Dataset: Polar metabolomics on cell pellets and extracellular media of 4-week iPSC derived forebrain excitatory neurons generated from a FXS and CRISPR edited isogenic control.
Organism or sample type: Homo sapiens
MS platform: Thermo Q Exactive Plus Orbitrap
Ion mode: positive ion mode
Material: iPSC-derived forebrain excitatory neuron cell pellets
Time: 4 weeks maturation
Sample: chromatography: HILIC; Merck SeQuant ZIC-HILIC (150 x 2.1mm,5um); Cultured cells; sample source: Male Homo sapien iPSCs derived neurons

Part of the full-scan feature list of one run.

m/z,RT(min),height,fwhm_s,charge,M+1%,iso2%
201.160,0.46,2.7e4,17,-,-,-
224.165,0.49,3.1e4,23,-,-,-
227.139,0.49,3.0e4,28,-,-,-
201.123,0.49,2.4e4,38,-,-,-
131.156,0.51,6.4e4,28,-,-,-
126.078,0.51,2.0e4,10,-,-,-
130.155,0.54,7.7e4,12,-,-,-
175.131,0.54,2.6e4,42,-,-,-
204.102,0.56,3.1e4,30,-,-,-
373.322,0.56,3.0e4,15,-,-,-
158.165,0.56,2.7e4,13,-,-,-
254.175,0.56,2.7e4,64,-,-,-
256.059,0.56,2.5e4,12,-,-,-
171.157,0.56,2.4e4,15,-,-,-
100.113,0.58,6.4e5,12,-,-,-
131.165,0.58,3.6e4,10,-,-,-
196.097,0.58,3.0e4,12,-,-,-
186.149,0.58,2.8e4,25,-,-,-
188.107,0.58,2.7e4,22,-,-,-
214.253,0.58,2.4e4,13,-,-,-
123.092,0.61,1.3e5,6,-,-,-
150.128,0.61,3.6e4,10,-,-,-
236.073,0.61,3.4e4,80,-,-,-
179.118,0.61,3.1e4,41,-,-,-
130.098,0.61,2.9e4,26,-,-,-
232.118,0.61,2.9e4,7,-,-,-
164.071,0.61,2.6e4,13,-,-,-
121.065,0.61,2.6e4,10,-,-,-
121.102,0.61,2.1e4,17,-,-,-
337.296,0.66,3.9e4,39,-,-,-
239.128,0.66,2.7e4,9,-,-,-
72.081,0.68,5.5e5,9,-,-,-
214.108,0.68,2.3e4,10,-,-,-
213.233,0.71,3.7e4,35,-,-,-
125.038,0.71,2.4e4,10,-,-,-
207.018,0.73,3.1e4,35,-,-,-
267.196,0.73,2.7e4,10,-,-,-
198.149,0.73,2.2e4,6,-,-,-
708.510,0.75,2.3e4,23,-,-,-
119.061,0.78,2.4e4,17,-,-,-
